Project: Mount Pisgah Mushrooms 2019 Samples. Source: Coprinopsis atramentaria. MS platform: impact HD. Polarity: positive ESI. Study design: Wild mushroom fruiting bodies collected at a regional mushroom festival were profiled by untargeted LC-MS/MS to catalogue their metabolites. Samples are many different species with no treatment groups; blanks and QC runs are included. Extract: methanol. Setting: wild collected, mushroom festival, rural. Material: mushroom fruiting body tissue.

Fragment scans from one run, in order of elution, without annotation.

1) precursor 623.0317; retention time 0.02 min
623.032 100
540.004 88
477.985 32
558.015 23
475.990 19
455.982 15
393.964 15
415.967 13
413.971 11
541.004 10
331.944 10
289.930 5
351.952 5
333.940 5
478.986 4

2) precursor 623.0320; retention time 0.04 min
623.032 100
540.004 87
477.985 31
558.015 27
475.988 21
393.963 17
455.983 16
415.965 11
413.968 11
331.941 11
541.004 10
351.951 6
457.976 5
289.930 4

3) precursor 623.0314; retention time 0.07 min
623.032 100
540.004 88
477.985 32
558.017 22
393.964 18
475.990 17
455.983 16
415.968 11
413.971 11
331.944 9
541.004 9
351.952 6
457.980 6
353.945 5
269.921 4
395.957 4

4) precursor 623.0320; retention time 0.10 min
623.032 100
540.003 84
477.986 32
558.014 25
393.964 17
475.990 16
455.982 15
415.966 10
541.006 10
413.972 10
351.951 8
331.942 8
457.978 7
290.915 5

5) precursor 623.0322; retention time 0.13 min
623.033 100
540.004 83
477.985 38
558.014 26
475.990 18
455.982 16
393.964 15
415.966 11
331.943 10
541.006 10
413.971 9
351.950 6
289.931 6
353.947 5
457.980 5
269.923 4
333.937 4

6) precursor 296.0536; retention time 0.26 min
104.079 100
86.067 28
236.977 24
296.054 8
105.083 5
71.041 4
212.834 2
87.070 2
161.973 1
237.980 1

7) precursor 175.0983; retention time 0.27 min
70.033 100
130.074 27
116.045 12
112.061 6
98.031 6
175.098 5
72.050 5
71.018 4
84.050 4
158.072 3
71.038 3
73.993 2
99.032 2
98.989 2
65.048 2
97.046 2

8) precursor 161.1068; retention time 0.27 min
84.050 100
103.011 94
102.064 88
72.049 81
84.998 41
144.077 9
103.064 9
104.015 9
85.056 8

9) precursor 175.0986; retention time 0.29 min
70.033 100
130.073 23
98.032 11
116.044 11
175.098 7
112.058 4
158.069 3
71.036 3
68.017 2
72.051 2
84.049 2
117.049 2
88.047 2
131.073 2
71.016 2
87.015 1
73.994 1
97.046 1
114.028 1

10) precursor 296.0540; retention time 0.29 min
104.080 100
236.976 28
86.067 27
161.973 16
296.055 9
116.045 7
117.981 5
105.083 5
71.040 3
144.044 2
163.971 2
87.070 2
70.032 2
95.029 2
118.063 2
260.105 2
230.121 2
154.066 2
128.045 1
211.051 1
194.028 1
214.093 1
150.032 1
242.084 1
130.062 1
166.032 1
193.080 1
198.093 1

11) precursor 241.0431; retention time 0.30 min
84.051 100
196.079 87
110.046 44
152.059 34
137.045 31
113.006 30
126.064 28
183.062 28
109.048 26

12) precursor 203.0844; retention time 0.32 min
84.014 100
121.050 41
139.063 30
122.034 26
167.060 25
130.025 21
142.063 20
168.044 14
84.998 13
140.047 12
94.036 9
150.032 9
185.072 8
112.997 7
102.027 5
70.033 4
85.018 4
122.056 4
94.984 4
93.016 4
112.050 3
100.047 3
139.027 3
143.066 3
110.033 3
116.045 3
96.016 3
158.107 3

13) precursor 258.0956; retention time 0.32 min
124.974 100
124.014 90
104.079 72
184.054 65
86.067 23
98.956 15
166.042 13
258.096 6
125.017 4
105.083 3
71.041 3
142.988 2
185.057 2
125.978 2
84.998 2
78.004 1
87.070 1
80.019 1

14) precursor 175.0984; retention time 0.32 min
70.033 100
130.073 24
98.032 23
116.044 19
87.014 8
175.100 6
114.029 6
84.052 4
96.017 3
71.017 3
68.018 3
100.048 3
71.038 2
99.037 2
128.083 2
72.047 2
128.046 1
115.061 1
112.058 1
60.023 1
115.033 1
117.048 1
86.064 1
111.071 1
110.042 1
97.049 1
86.030 1

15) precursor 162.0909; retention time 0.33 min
162.091 100
102.064 82
103.011 68
84.999 58
84.051 18
84.014 16
72.048 12
70.032 9
105.017 3
119.021 3
107.037 3
95.020 2
118.038 2
98.024 2

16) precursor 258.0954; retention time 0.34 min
124.014 100
124.974 86
104.079 63
184.053 53
86.067 28
98.956 14
166.042 12
112.024 7
125.017 6
258.095 4
142.063 4
105.082 3
84.999 3
185.057 2
125.978 2
84.050 2
80.019 2
71.041 2
130.025 2
142.986 1
126.041 1
84.015 1
87.070 1
140.048 1

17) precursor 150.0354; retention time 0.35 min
84.015 100
60.978 50
133.007 47
102.027 46
86.996 44
110.008 40
73.992 35
135.005 33
104.025 19
74.029 12
84.981 10
135.066 8
85.000 7
85.053 7
107.008 7
85.020 6
80.974 6
106.023 6
134.010 6
135.991 5
71.971 5
92.028 5
136.075 5
90.998 5
109.023 5
90.006 5
114.997 4
93.027 4

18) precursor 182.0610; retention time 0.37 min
91.025 100
119.023 57
136.052 54
123.019 46
95.020 37
107.022 16
118.039 7
77.008 6
147.020 6
105.017 5
92.028 5
109.038 4
120.026 4
137.054 3
103.026 3
124.022 2
96.023 2
117.031 2
65.006 2
93.029 2
121.040 1
165.032 1
108.053 1

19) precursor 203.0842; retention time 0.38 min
84.014 100
121.050 40
122.034 32
139.062 27
167.060 22
130.025 18
168.045 18
142.063 17
140.047 13
94.036 12
122.055 9
84.999 8
150.032 8
112.997 7
93.015 7
86.067 6
138.031 5
94.982 5
183.074 4
185.072 4
70.035 4
112.051 4
158.101 3
85.016 3
102.029 3
96.016 3
139.026 3
100.047 3

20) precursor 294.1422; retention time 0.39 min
230.122 100
258.119 41
212.110 33
276.130 22
161.046 19
86.066 11
128.082 11
143.034 10
231.126 10
132.077 9
112.013 7
98.068 7
88.009 7
144.079 6
127.014 6
210.094 6
97.000 6
87.002 6
168.080 5
164.085 5
170.096 4
248.134 4
259.122 4
194.098 4
138.031 3
84.998 3
213.114 3
156.043 3

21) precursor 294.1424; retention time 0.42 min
230.122 100
258.119 39
212.110 34
161.046 21
276.130 21
86.066 13
128.082 12
143.034 10
231.126 10
132.077 8
112.012 8
88.010 8
97.000 7
98.068 7
127.014 7
87.002 6
210.095 6
164.085 5
144.078 5
168.081 5
248.134 5
259.122 4
170.097 4
194.098 4
213.113 3
156.043 3
84.999 3
138.030 3

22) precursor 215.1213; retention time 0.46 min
116.044 100
138.079 68
182.072 66
70.033 48
72.049 34
121.050 31
168.092 10
183.076 9
95.032 9
154.075 7
136.062 7
139.081 6
122.053 4
96.052 4
196.089 3
94.036 3
117.048 3
122.036 3
104.022 2
84.050 2
71.036 2
140.046 2
84.999 2
79.023 2
96.026 2
125.045 2
98.033 1
169.094 1

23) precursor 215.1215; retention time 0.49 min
116.045 100
138.079 71
182.072 56
72.048 44
70.033 42
121.050 36
183.074 8
139.082 8
168.093 7
95.032 6
154.074 5
94.036 5
136.061 5
117.048 4
71.036 3
140.046 3
88.083 3
96.051 3
109.038 3
79.025 3
122.051 3
196.091 3
68.017 2
125.043 2
155.077 2
81.026 2
104.023 2
197.019 2

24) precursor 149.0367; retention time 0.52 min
103.027 100
77.007 43
105.017 31
95.020 26
91.025 19
79.023 16
104.030 11
93.041 9
84.013 6
84.051 5
78.012 5
102.020 4
110.009 4
107.022 3
118.039 3
135.009 2
120.056 2
121.038 2

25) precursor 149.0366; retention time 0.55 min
103.026 100
77.008 58
105.017 38
95.019 26
91.025 25
79.023 20
104.030 9
93.040 7
84.014 5
84.052 4
102.021 3
82.036 2
107.023 2
78.009 2
149.037 2
106.023 2
121.039 2
80.016 2

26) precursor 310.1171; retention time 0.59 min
132.056 100
120.055 97
264.109 86
246.097 38
292.104 35
144.057 31
130.040 22
161.046 21
112.013 21
91.025 20
105.042 19
103.027 19
156.058 18
198.072 17
166.065 16
143.034 16
131.025 12
129.046 12
134.072 12
162.071 12
310.116 10
97.000 10
244.083 9
265.113 9
87.002 8
202.069 8
149.037 8
178.065 8

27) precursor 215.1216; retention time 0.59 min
116.044 100
72.049 39
70.033 29
117.047 5
215.120 2
138.080 2
182.072 2
71.037 2
121.050 2
130.032 1
86.064 1
115.028 1
123.064 1
91.026 1
84.013 1
113.034 1
100.048 1

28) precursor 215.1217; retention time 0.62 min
116.044 100
70.033 35
72.049 23
151.063 3
84.930 3
117.050 3
107.024 2
198.060 2
73.053 2
123.066 2
169.074 1
124.086 1
153.000 1
172.110 1
172.053 1
127.066 1
157.055 1
95.030 1

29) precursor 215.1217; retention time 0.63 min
116.044 100
70.033 36
72.049 34
117.047 3
98.031 3
110.043 2
84.052 2
130.040 2
108.026 2
73.052 2
144.055 2
71.036 2
125.000 1
110.949 1
132.020 1
170.092 1
112.050 1
151.059 1

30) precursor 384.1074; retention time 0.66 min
252.058 100
162.056 21
234.046 15
192.032 14
188.037 13
136.038 13
253.060 11
206.049 10
384.107 3
163.059 2
254.069 2
189.040 2
148.039 2
235.049 2
194.049 2
193.035 1
207.051 1
220.102 1
216.034 1
176.037 1
